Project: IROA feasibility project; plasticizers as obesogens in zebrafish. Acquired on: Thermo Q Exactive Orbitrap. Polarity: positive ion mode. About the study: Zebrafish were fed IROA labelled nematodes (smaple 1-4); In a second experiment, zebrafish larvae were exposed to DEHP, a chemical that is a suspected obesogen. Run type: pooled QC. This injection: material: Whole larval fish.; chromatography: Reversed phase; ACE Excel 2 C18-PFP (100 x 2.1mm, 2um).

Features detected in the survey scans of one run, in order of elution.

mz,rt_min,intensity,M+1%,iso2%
128.951,6.41,3.6e4,-,-
83.536,6.42,8.4e4,-,-
123.049,6.42,4.1e4,-,-
77.999,6.43,5.8e4,-,-
88.076,6.45,1.4e5,-,-
99.014,6.45,1.1e5,-,-
97.515,6.46,1.2e5,-,-
205.029,6.47,1.1e5,-,-
184.100,6.47,7.6e4,-,-
212.131,6.47,2.1e5,10,6
143.039,6.47,1.3e5,-,-
123.527,6.47,1.1e5,-,-
121.024,6.47,7.1e4,-,-
132.532,6.47,4.1e4,-,-
83.037,6.48,6.6e4,-,-
77.999,6.49,5.9e4,-,-
90.504,6.49,5.9e4,-,-
370.245,6.49,5.4e4,22,-
185.627,6.49,2.2e5,22,-
90.507,6.49,3.3e4,-,-
87.092,6.50,6.4e4,-,-
219.125,6.50,7.8e4,-,-
123.080,6.51,1.3e5,-,-
157.083,6.52,1.8e5,6,-
79.520,6.53,6.7e4,-,-
176.972,6.53,1.7e5,-,-
140.107,6.55,9.8e4,-,-
85.076,6.56,1.3e5,-,-
173.030,6.58,5.5e4,-,-
77.999,6.58,5.2e4,-,-
147.030,6.58,3.9e4,-,-
130.509,6.58,3.6e4,-,-
124.037,6.59,3.9e4,-,-
83.536,6.60,8.1e4,-,-
90.503,6.60,6.2e4,-,-
90.549,6.60,5.8e4,-,-
139.072,6.62,6.3e4,-,-
124.087,6.62,1.4e5,-,-
99.080,6.62,4.6e4,-,-
73.532,6.62,3.4e4,-,-
126.505,6.63,5.0e4,-,-
216.099,6.63,3.6e4,-,-
90.967,6.63,1.5e5,-,-
108.977,6.63,1.2e5,-,-
238.971,6.63,6.1e4,-,-
134.045,6.65,3.2e5,4,-
210.113,6.65,1.1e5,-,-
195.121,6.65,2.1e5,7,-
217.104,6.65,1.9e5,9,-
240.179,6.65,4.7e4,-,-
232.128,6.67,1.4e5,-,-
224.110,6.67,5.8e4,-,-
166.122,6.68,5.4e4,-,-
220.099,6.68,1.8e5,12,-
242.081,6.68,9.9e4,10,-
186.019,6.68,4.5e4,-,-
77.998,6.69,5.7e4,-,-
100.076,6.69,4.2e4,-,-
115.075,6.70,5.9e4,-,-
128.118,6.70,4.6e4,-,-
111.091,6.70,3.6e4,-,-
266.104,6.72,1.9e5,12,-
83.536,6.72,8.1e4,-,-
230.082,6.72,2.1e5,9,-
208.099,6.72,1.1e5,11,-
247.167,6.72,1.0e5,-,-
70.514,6.73,3.5e4,-,-
90.550,6.73,5.8e4,-,-
186.185,6.74,4.2e4,10,-
234.123,6.74,9.6e4,13,-
83.037,6.74,6.6e4,-,-
77.999,6.78,5.7e4,-,-
156.966,6.79,6.4e4,-,-
152.947,6.80,4.2e4,-,-
248.124,6.81,3.3e4,-,-
119.013,6.82,3.6e4,-,-
180.159,6.82,3.4e4,-,-
157.083,6.82,2.0e5,7,-
135.101,6.82,2.0e5,8,-
269.062,6.83,5.1e4,-,-
218.984,6.83,5.0e4,-,-
165.112,6.85,7.2e4,-,-
187.094,6.85,4.6e4,-,-
97.991,6.86,1.2e5,-,-
110.522,6.87,7.5e4,-,-
224.965,6.87,3.9e4,-,-
137.023,6.87,1.4e5,-,-
133.503,6.87,8.7e4,-,-
226.001,6.87,8.6e4,-,-
145.011,6.87,7.2e4,-,-
113.511,6.87,6.5e4,-,-
128.036,6.87,5.4e4,-,-
204.961,6.87,4.6e4,-,-
117.029,6.87,4.4e4,-,-
385.029,6.88,1.4e5,8,9
122.014,6.88,1.2e5,-,-
85.011,6.88,1.1e5,-,-
116.013,6.88,1.0e5,-,-
250.967,6.88,8.7e4,-,-
132.503,6.88,6.7e4,-,-
